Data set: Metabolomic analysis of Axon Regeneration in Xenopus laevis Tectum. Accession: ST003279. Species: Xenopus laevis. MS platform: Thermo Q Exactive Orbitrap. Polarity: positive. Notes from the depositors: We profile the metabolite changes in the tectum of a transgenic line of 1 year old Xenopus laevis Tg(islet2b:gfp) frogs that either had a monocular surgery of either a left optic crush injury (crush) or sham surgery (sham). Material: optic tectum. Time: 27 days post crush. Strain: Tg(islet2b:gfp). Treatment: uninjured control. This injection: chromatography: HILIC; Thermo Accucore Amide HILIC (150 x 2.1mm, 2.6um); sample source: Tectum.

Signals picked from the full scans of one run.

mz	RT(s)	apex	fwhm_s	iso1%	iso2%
509.2861	70	7.0e5	5	-	-
572.4352	70	7.0e5	3	39	-
483.2470	70	6.8e5	3	-	-
87.0921	70	6.6e5	5	-	-
708.4869	70	6.6e5	3	37	-
453.2083	70	6.5e5	3	-	-
675.3255	70	6.3e5	5	39	-
658.5080	70	6.2e5	3	46	-
685.3905	70	6.2e5	3	-	-
591.3853	70	6.1e5	3	-	-
459.3070	70	6.0e5	3	-	-
457.2758	70	5.8e5	3	-	-
475.3018	70	5.8e5	4	-	-
434.3113	70	5.8e5	3	-	-
630.4769	70	5.7e5	3	36	-
581.3643	70	5.4e5	3	-	-
533.3436	70	5.4e5	3	-	-
489.3174	70	5.3e5	3	-	-
519.3279	70	5.3e5	4	-	-
342.1009	70	5.2e5	3	-	-
659.5814	70	5.1e5	3	44	-
285.3273	70	5.0e5	3	-	-
503.3536	70	5.0e5	3	-	-
368.4240	70	5.0e5	3	-	-
505.3121	70	4.9e5	4	-	-
245.1100	70	4.8e5	3	-	-
616.4614	70	4.8e5	3	38	-
496.4192	70	4.6e5	3	-	-
338.2598	70	4.5e5	3	-	-
577.3697	70	4.3e5	3	-	-
465.2601	70	4.3e5	5	-	-
571.2992	70	4.3e5	3	-	-
449.3472	70	4.3e5	3	-	-
461.2859	70	4.2e5	3	-	-
437.2345	70	4.2e5	3	-	-
374.3406	70	4.1e5	3	-	-
540.3728	70	4.1e5	3	-	-
272.2940	70	4.0e5	3	-	-
126.1276	70	4.0e5	5	-	-
719.3514	70	4.0e5	3	-	-
258.2784	70	4.0e5	3	-	-
499.2207	70	4.0e5	6	-	-
489.3383	70	4.0e5	3	-	-
575.4112	70	4.0e5	3	-	-
357.2601	70	4.0e5	3	-	-
549.3384	70	3.9e5	4	-	-
312.3615	70	3.9e5	4	-	-
625.3902	70	3.9e5	3	-	-
615.3255	70	3.8e5	3	-	-
196.2055	70	3.7e5	3	-	-
752.5133	70	3.7e5	3	-	-
371.0913	70	3.7e5	3	-	-
452.3933	70	3.7e5	3	-	-
702.5339	70	3.7e5	3	-	-
526.3572	70	3.7e5	3	-	-
742.4482	70	3.6e5	3	46	52
795.5202	70	3.6e5	3	55	-
674.5032	70	3.5e5	3	-	-
608.3837	70	3.5e5	3	-	-
82.0530	70	3.5e5	7	-	-
466.4089	70	3.4e5	3	-	-
481.2606	70	3.4e5	3	-	-
561.3955	70	3.4e5	3	-	-
603.3210	70	3.4e5	4	-	-
946.7742	70	3.2e5	3	85	-
547.3797	70	3.1e5	4	-	-
408.3671	70	3.1e5	3	-	-
206.0762	70	3.0e5	4	-	-
326.2527	70	3.0e5	3	-	-
372.2580	70	2.8e5	3	-	-
71.0820	70	2.8e5	3	-	-
698.5335	70	2.7e5	3	-	-
659.3509	70	2.7e5	3	-	-
540.4456	70	2.7e5	3	-	-
479.3578	70	2.7e5	3	-	-
533.3642	70	2.6e5	3	-	-
809.4820	70	2.6e5	3	-	-
669.4165	70	2.6e5	5	-	-
679.4375	70	2.5e5	4	-	-
660.4875	70	2.5e5	3	-	-
584.4715	70	2.5e5	5	-	-
510.4347	70	2.4e5	5	-	-
230.2472	70	2.4e5	6	-	-
688.5184	70	2.4e5	3	-	-
195.1487	70	2.4e5	6	-	-
339.1516	70	2.3e5	3	-	-
249.1048	70	2.2e5	4	-	-
796.5391	70	2.2e5	3	-	-
540.4242	70	2.2e5	7	-	-
477.3422	70	2.2e5	3	-	-
591.4052	70	2.1e5	5	-	-
405.2441	70	2.1e5	5	-	-
703.3771	70	2.1e5	6	-	-
580.3298	70	2.1e5	7	-	-
460.2530	70	2.0e5	8	-	-
416.2841	70	1.9e5	3	-	-
678.4765	70	1.9e5	3	-	-
415.2098	70	1.9e5	8	-	-
732.5450	70	1.9e5	3	-	-
628.4977	70	1.8e5	5	-	-
634.4503	70	1.8e5	3	-	-
704.5127	70	1.7e5	5	-	-
389.2497	70	1.7e5	7	-	-
280.1900	70	1.7e5	5	-	-
496.3826	70	1.7e5	5	-	-
546.3980	70	1.7e5	5	-	-
480.3881	70	1.7e5	5	-	-
353.1443	71	1.9e6	3	32	-
212.1487	71	1.8e6	3	-	-
346.3094	71	1.8e6	3	26	-
173.1070	71	1.8e6	3	-	-
453.1660	71	1.8e6	3	29	-
118.0863	71	1.7e6	3	-	-
144.9818	71	1.6e6	3	-	-
125.1072	71	1.6e6	3	-	-
195.1223	71	1.5e6	3	-	-
228.2680	71	1.5e6	3	-	-
219.0945	71	1.4e6	3	-	-
432.2790	71	1.4e6	3	21	-
296.2939	71	1.3e6	3	-	-
299.1204	71	1.3e6	3	16	-
349.1822	71	1.3e6	3	-	-
365.1562	71	1.2e6	3	-	-
277.1041	71	1.2e6	3	-	-
139.1227	71	1.2e6	3	-	-
233.0780	71	1.1e6	3	-	-
100.1123	71	1.0e6	3	-	-
326.3772	71	1.0e6	3	22	-
337.1454	71	1.0e6	3	-	-
366.3203	71	1.0e6	3	31	-
270.2784	71	9.9e5	3	-	-
553.3122	71	9.8e5	3	34	-
251.1846	71	9.4e5	3	-	-
409.1822	71	9.3e5	3	-	-
141.1383	71	8.9e5	3	-	-
277.1133	71	8.6e5	3	-	-
371.2757	71	8.0e5	3	-	-
393.2083	71	7.8e5	3	-	-
208.1174	71	7.6e5	3	-	-
301.0743	71	7.6e5	3	-	-
449.2859	71	7.3e5	3	-	-
437.1923	71	7.1e5	3	-	-
146.9800	71	7.0e5	5	-	-
220.0792	71	6.9e5	5	-	-
385.2913	71	6.9e5	3	-	-
90.9770	71	6.8e5	3	-	-
527.2732	71	6.7e5	3	32	36
231.1267	71	6.6e5	3	-	-
242.2835	71	6.6e5	3	-	-
132.1017	71	6.6e5	4	-	-
158.1536	71	6.5e5	3	-	-
164.0397	71	6.5e5	3	-	-
313.3203	71	6.4e5	3	-	-
708.5091	71	6.3e5	3	54	-
452.3205	71	6.3e5	3	-	-
116.1070	71	6.1e5	3	-	-
121.9743	71	6.1e5	3	-	-
302.2834	71	6.0e5	3	-	-
119.1179	71	5.8e5	7	-	-
239.1481	71	5.8e5	3	-	-
328.2319	71	5.7e5	3	-	-
155.1442	71	5.6e5	3	-	-
366.2911	71	5.5e5	3	-	-
215.1249	71	5.5e5	3	-	-
331.2080	71	5.4e5	3	-	-
473.2632	71	5.4e5	3	-	-
118.1226	71	5.2e5	3	-	-
240.1799	71	5.2e5	3	-	-
153.1383	71	5.1e5	3	-	-
421.2314	71	5.0e5	3	-	-
221.0737	71	5.0e5	3	-	-
330.3144	71	5.0e5	3	-	-
289.1403	71	4.9e5	3	-	-
280.2992	71	4.9e5	3	-	-
285.2893	71	4.8e5	3	-	-
202.1796	71	4.8e5	3	-	-
172.1691	71	4.7e5	3	-	-
213.1381	71	4.6e5	3	-	-
173.0781	71	4.6e5	5	-	-
182.1899	71	4.6e5	3	-	-
299.3049	71	4.5e5	3	-	-
200.2004	71	4.5e5	6	-	-
497.2343	71	4.4e5	3	-	-
644.4926	71	4.3e5	3	-	-
270.3147	71	4.3e5	3	-	-
405.2600	71	4.2e5	3	-	-
564.3573	71	4.2e5	3	-	-
271.2736	71	4.2e5	4	-	-
721.5045	71	4.1e5	3	46	-
228.2317	71	4.1e5	4	-	-
517.3697	71	4.1e5	3	-	-
97.0763	71	3.9e5	3	-	-
130.1589	71	3.9e5	3	-	-
296.2424	71	3.9e5	3	-	-
172.9793	71	3.9e5	3	-	-
635.4114	71	3.8e5	4	-	-
91.0544	71	3.8e5	3	-	-
206.0785	71	3.7e5	5	-	-
400.3047	71	3.7e5	3	-	-
444.3072	71	3.7e5	3	-	-
342.3357	71	3.6e5	6	-	-
434.2655	71	3.5e5	3	-	-
305.1672	71	3.5e5	3	-	-
411.1609	71	3.5e5	3	-	-
197.0939	71	3.4e5	5	-	-
308.2423	71	3.4e5	3	-	-
376.2578	71	3.4e5	3	-	-
224.1850	71	3.2e5	6	-	-
445.2914	71	3.2e5	3	-	-
439.2210	71	3.2e5	3	-	-
314.2163	71	3.0e5	3	-	-
547.2782	71	2.9e5	3	-	-
313.1976	71	2.8e5	3	-	-
422.3827	71	2.8e5	3	-	-
333.1873	71	2.8e5	4	-	-
114.1278	71	2.7e5	3	-	-
387.0860	71	2.7e5	3	-	-
322.2943	71	2.7e5	5	-	-
240.9664	71	2.7e5	6	-	-
729.4162	71	2.7e5	3	-	-
786.4742	71	2.6e5	3	-	-
263.1205	71	2.6e5	4	-	-
277.0821	71	2.6e5	4	-	-
226.9508	71	2.5e5	8	-	-
270.1903	71	2.5e5	3	-	-
336.3099	71	2.4e5	6	-	-
265.0785	71	2.2e5	4	-	-
619.4372	71	2.1e5	3	-	-
352.1812	71	2.0e5	5	-	-
746.5603	71	1.9e5	3	-	-
524.4143	71	1.8e5	5	-	-
319.1715	71	1.8e5	8	-	-
590.4240	71	1.8e5	7	-	-
342.2111	71	1.8e5	6	-	-
283.1742	71	1.7e5	6	-	-
766.5286	71	1.7e5	7	-	-
457.3020	71	1.6e5	8	-	-
525.2867	71	1.6e5	5	-	-
83.0607	77	7.1e5	6	-	-
282.3145	83	1.7e6	4	19	23
212.1485	83	1.4e6	4	7	-
360.3611	83	1.4e6	4	28	-
146.1171	83	1.4e6	4	7	-
167.1538	83	1.3e6	5	8	-
388.2525	83	1.3e6	5	18	-
195.1221	83	1.3e6	4	-	-
273.1662	83	1.1e6	4	13	-
393.2845	83	1.0e6	4	19	-
318.2910	83	1.0e6	5	26	29
233.2004	83	9.5e5	4	17	-
576.4084	83	9.2e5	5	29	4
321.1299	83	8.8e5	4	16	-
277.1039	83	8.3e5	4	-	-
239.1481	83	8.1e5	4	-	-
349.1819	83	8.1e5	4	18	-
532.3823	83	8.0e5	5	28	-
125.1071	83	8.0e5	5	-	-
421.3157	83	7.9e5	4	24	-
346.3092	83	7.9e5	4	25	-
220.0896	83	7.5e5	4	12	-
240.1797	83	7.3e5	4	-	-
263.0879	83	7.3e5	4	16	-
353.1440	83	7.1e5	5	28	-
118.0862	83	6.9e5	5	-	-
610.3694	83	6.8e5	5	33	31
488.3562	83	6.7e5	5	30	-
460.2676	83	6.5e5	4	28	-
566.3433	83	6.3e5	5	35	37
233.0779	83	6.2e5	4	-	-
438.3773	83	6.2e5	4	22	-
365.1559	83	6.2e5	4	-	-
440.4082	83	6.1e5	5	26	-
453.1658	83	6.1e5	4	26	-
228.2679	83	6.1e5	4	13	-
268.2108	83	6.0e5	4	10	-
522.3173	83	5.9e5	5	26	27
324.1500	83	5.6e5	4	-	-
483.1637	83	5.5e5	4	33	-
139.1226	83	5.3e5	5	11	-
173.0780	83	5.3e5	4	-	-
328.2317	83	5.2e5	4	-	-
432.2366	83	4.9e5	4	33	-
318.2780	83	4.8e5	4	28	-
394.3513	83	4.7e5	4	24	-
296.2937	83	4.7e5	4	22	-
312.2885	83	4.5e5	4	-	-
132.0029	83	4.5e5	5	-	-
698.4215	83	4.4e5	5	24	26
410.3461	83	4.4e5	4	22	-
173.1068	83	4.4e5	4	-	-
444.3300	83	4.3e5	5	34	-
208.1173	83	4.2e5	4	-	-
337.1451	83	4.2e5	4	26	-
179.0632	83	4.2e5	4	-	-
314.3041	83	4.1e5	4	26	-
409.1820	83	4.1e5	4	-	-
468.4394	83	4.1e5	5	33	-
326.3769	83	4.0e5	4	22	-
251.1845	83	3.9e5	4	-	-
144.9817	83	3.9e5	4	-	-
424.3616	83	3.8e5	4	23	-
478.2913	83	3.7e5	5	26	40
141.1382	83	3.7e5	4	-	-
215.1248	83	3.7e5	4	-	-
348.3248	83	3.7e5	5	-	-
553.3118	83	3.5e5	4	-	-
520.3309	83	3.5e5	5	20	-
393.2080	83	3.5e5	5	20	-
443.3327	83	3.3e5	4	-	-
398.2400	83	3.3e5	4	-	-
380.3356	83	3.3e5	4	-	-
597.3378	83	3.3e5	4	32	-
440.3566	83	3.3e5	4	22	-
313.3200	83	3.1e5	5	-	-
493.3117	83	3.1e5	4	-	-
396.3305	83	3.0e5	4	-	-
146.0184	83	3.0e5	5	-	-
277.1130	83	2.9e5	4	6	-
270.2782	83	2.9e5	4	-	-
453.2080	83	2.8e5	5	-	-
399.2492	83	2.8e5	4	30	-
631.2986	83	2.7e5	5	34	45
527.2727	83	2.7e5	4	31	30
680.4780	83	2.7e5	4	31	-
342.1007	83	2.6e5	4	-	-
483.2467	83	2.6e5	4	22	28
449.2858	83	2.6e5	4	26	-
399.3067	83	2.5e5	4	-	-
708.5089	83	2.5e5	5	51	-
543.2468	83	2.5e5	4	-	-
308.2420	83	2.5e5	4	-	-
219.0943	83	2.5e5	4	-	-
366.3200	83	2.5e5	4	28	-
368.4237	83	2.5e5	4	-	-
366.2909	83	2.4e5	5	25	41
231.1265	83	2.4e5	4	-	-
285.2891	83	2.4e5	4	-	-
130.1588	83	2.4e5	4	-	-
271.2735	83	2.4e5	4	-	-
587.2727	83	2.4e5	5	34	44
242.2833	83	2.4e5	5	-	-
459.3274	83	2.4e5	4	26	-
111.0916	83	2.3e5	5	-	-
299.3047	83	2.3e5	4	-	-
641.3638	83	2.3e5	5	42	-
675.3249	83	2.3e5	4	31	-
155.1440	83	2.3e5	4	-	-
196.2054	83	2.3e5	5	-	-
429.3172	83	2.3e5	4	-	-
434.2653	83	2.3e5	4	-	-
352.1812	83	2.3e5	4	-	-
415.3014	83	2.3e5	4	-	-
299.1202	83	2.3e5	4	-	-
331.2078	83	2.3e5	4	-	-
258.2782	83	2.3e5	4	-	-
537.3378	83	2.2e5	4	31	-
330.3143	83	2.2e5	6	-	-
374.3404	83	2.2e5	4	-	-
487.3587	83	2.2e5	4	-	-
302.2831	83	2.2e5	4	-	-
497.2341	83	2.2e5	4	-	-
132.1016	83	2.2e5	4	-	-
158.1535	83	2.1e5	5	-	-
509.2857	83	2.0e5	5	-	-
655.3987	83	2.0e5	5	-	-
437.1920	83	2.0e5	4	-	-
118.1225	83	2.0e5	5	-	-
296.2422	83	2.0e5	4	-	-
449.3470	83	2.0e5	4	-	-
182.1898	83	2.0e5	5	-	-
285.3270	83	1.9e5	5	-	-
352.3045	83	1.9e5	4	-	-
239.1234	83	1.9e5	7	-	-
400.3042	83	1.9e5	4	-	-
473.2631	83	1.9e5	4	33	-
414.2138	83	1.9e5	5	-	-
437.2341	83	1.9e5	5	-	-
338.2596	83	1.9e5	5	-	-
146.9799	83	1.9e5	4	-	-
197.0938	83	1.9e5	6	-	-
659.5809	83	1.9e5	4	-	-
685.3900	83	1.8e5	4	-	-
313.1973	83	1.8e5	6	-	-
547.3588	83	1.8e5	4	-	-
116.1069	83	1.8e5	5	-	-
564.3570	83	1.8e5	5	33	-
100.1122	83	1.8e5	5	-	-
786.4737	83	1.8e5	4	46	-
571.2988	83	1.8e5	4	18	15
401.2859	83	1.7e5	4	-	-
283.1741	83	1.7e5	4	-	-
153.1381	83	1.7e5	4	-	-
119.1178	83	1.7e5	4	-	-
371.2754	83	1.7e5	4	-	-
202.1795	83	1.6e5	5	-	-
371.0909	83	1.6e5	4	-	-
186.1847	83	1.6e5	7	-	-
503.3327	83	1.6e5	4	-	-
473.3431	83	1.6e5	4	-	-
465.2597	83	1.6e5	6	-	-
